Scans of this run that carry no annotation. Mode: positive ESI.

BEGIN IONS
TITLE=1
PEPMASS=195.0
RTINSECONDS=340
149.0 100
107.0 56
149.0 50
55.9 15
END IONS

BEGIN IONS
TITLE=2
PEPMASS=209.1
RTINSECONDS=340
190.8 100
167.8 94
149.8 81
132.8 76
209.0 27
209.0 20
146.0 9
71.9 7
105.0 6
55.9 6
181.0 5
72.9 5
72.9 2
END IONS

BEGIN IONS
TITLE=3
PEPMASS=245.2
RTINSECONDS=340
95.0 100
123.0 72
81.0 53
105.0 35
79.0 33
55.0 26
67.0 21
93.0 14
91.8 11
157.8 7
55.0 7
109.0 6
151.0 4
78.8 3
55.9 2
END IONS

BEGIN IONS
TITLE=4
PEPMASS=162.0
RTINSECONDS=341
57.9 100
58.9 97
55.9 51
98.9 50
72.9 39
84.9 33
134.0 31
99.9 27
END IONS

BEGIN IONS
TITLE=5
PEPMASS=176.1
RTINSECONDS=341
117.9 100
55.9 66
72.9 49
56.9 40
113.9 28
99.9 18
89.9 17
END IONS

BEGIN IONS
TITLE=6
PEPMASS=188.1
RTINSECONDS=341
55.9 100
72.9 33
56.9 29
100.1 19
END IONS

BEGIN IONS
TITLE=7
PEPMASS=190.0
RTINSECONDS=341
72.9 100
57.9 12
END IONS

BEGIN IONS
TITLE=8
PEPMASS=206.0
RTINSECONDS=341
89.9 100
131.9 91
55.9 79
72.9 34
71.9 22
END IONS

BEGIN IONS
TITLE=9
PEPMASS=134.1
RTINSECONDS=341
74.9 100
92.9 43
77.0 34
57.9 17
70.9 16
64.9 16
115.9 14
116.0 7
END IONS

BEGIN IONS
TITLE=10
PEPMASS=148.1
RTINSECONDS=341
51.0 100
61.0 36
END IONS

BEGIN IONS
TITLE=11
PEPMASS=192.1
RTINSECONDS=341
55.9 100
192.0 82
132.8 80
72.9 63
56.9 49
146.0 48
78.0 39
91.0 38
72.0 34
100.9 30
164.0 13
105.0 10
END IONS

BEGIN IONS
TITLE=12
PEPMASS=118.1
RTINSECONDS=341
58.0 100
72.9 96
55.9 62
59.9 48
59.0 25
76.9 24
71.9 23
57.9 9
END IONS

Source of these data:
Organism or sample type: Homo sapiens
Instrument: ABI Sciex 5600 TripleTOF
Sample: material: serum; treatment: standardized isocaloric diet; method: reversed phase C18 UPLC, ABI Sciex 5600 TripleTOF; time: 4 weeks on diet; diluted factor: 2.5; chromatography: Reversed phase; ACQUITY UPLC BEH C18 (100 x 2.1mm,1.7um)
Dataset: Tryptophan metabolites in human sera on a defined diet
